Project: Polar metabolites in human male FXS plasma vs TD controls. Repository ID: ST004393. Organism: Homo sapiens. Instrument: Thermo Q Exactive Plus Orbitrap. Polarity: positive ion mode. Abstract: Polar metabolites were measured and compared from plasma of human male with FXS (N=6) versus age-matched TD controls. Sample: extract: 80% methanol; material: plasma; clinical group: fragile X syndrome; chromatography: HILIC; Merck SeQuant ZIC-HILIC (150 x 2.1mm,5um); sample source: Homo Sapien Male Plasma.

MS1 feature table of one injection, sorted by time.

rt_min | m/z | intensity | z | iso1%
13.35 | 388.341 | 5.1e4 | - | -
13.35 | 183.113 | 4.9e4 | - | -
13.35 | 657.233 | 4.4e4 | - | -
13.38 | 167.118 | 4.2e4 | - | -
13.38 | 130.117 | 4.1e4 | - | -
13.40 | 140.070 | 6.0e4 | - | -
13.40 | 105.100 | 5.2e4 | - | -
13.40 | 123.092 | 4.9e4 | - | -
13.40 | 120.081 | 4.5e4 | - | -
13.40 | 138.091 | 4.2e4 | - | -
13.40 | 170.081 | 3.8e4 | - | -
13.40 | 168.113 | 3.8e4 | - | -
13.40 | 313.175 | 3.6e4 | - | -
13.42 | 113.082 | 3.2e5 | - | -
13.42 | 959.433 | 7.0e4 | - | -
13.42 | 200.058 | 4.1e4 | - | -
13.45 | 85.051 | 1.9e5 | - | -
13.45 | 222.116 | 9.1e4 | - | -
13.47 | 131.106 | 3.6e5 | - | -
13.47 | 88.087 | 2.5e5 | - | -
13.47 | 126.102 | 2.4e5 | - | -
13.47 | 142.948 | 5.1e4 | - | -
13.47 | 220.133 | 4.0e4 | - | -
13.47 | 180.102 | 3.7e4 | - | -
13.47 | 82.066 | 3.7e4 | - | -
13.50 | 147.068 | 3.8e4 | - | -
13.52 | 71.061 | 6.4e4 | - | -
13.52 | 278.903 | 5.2e4 | - | -
13.52 | 317.934 | 4.1e4 | - | -
13.52 | 180.138 | 3.8e4 | - | -
13.54 | 274.092 | 6.3e4 | - | -
13.57 | 128.107 | 4.1e4 | - | -
13.57 | 150.112 | 3.4e4 | - | -
13.59 | 142.123 | 5.4e4 | - | -
13.59 | 169.133 | 5.2e4 | - | -
13.59 | 136.076 | 4.1e4 | - | -
13.59 | 141.121 | 4.0e4 | - | -
13.59 | 165.067 | 3.3e4 | - | -
13.62 | 148.108 | 4.5e4 | - | -
13.62 | 269.211 | 3.4e4 | - | -
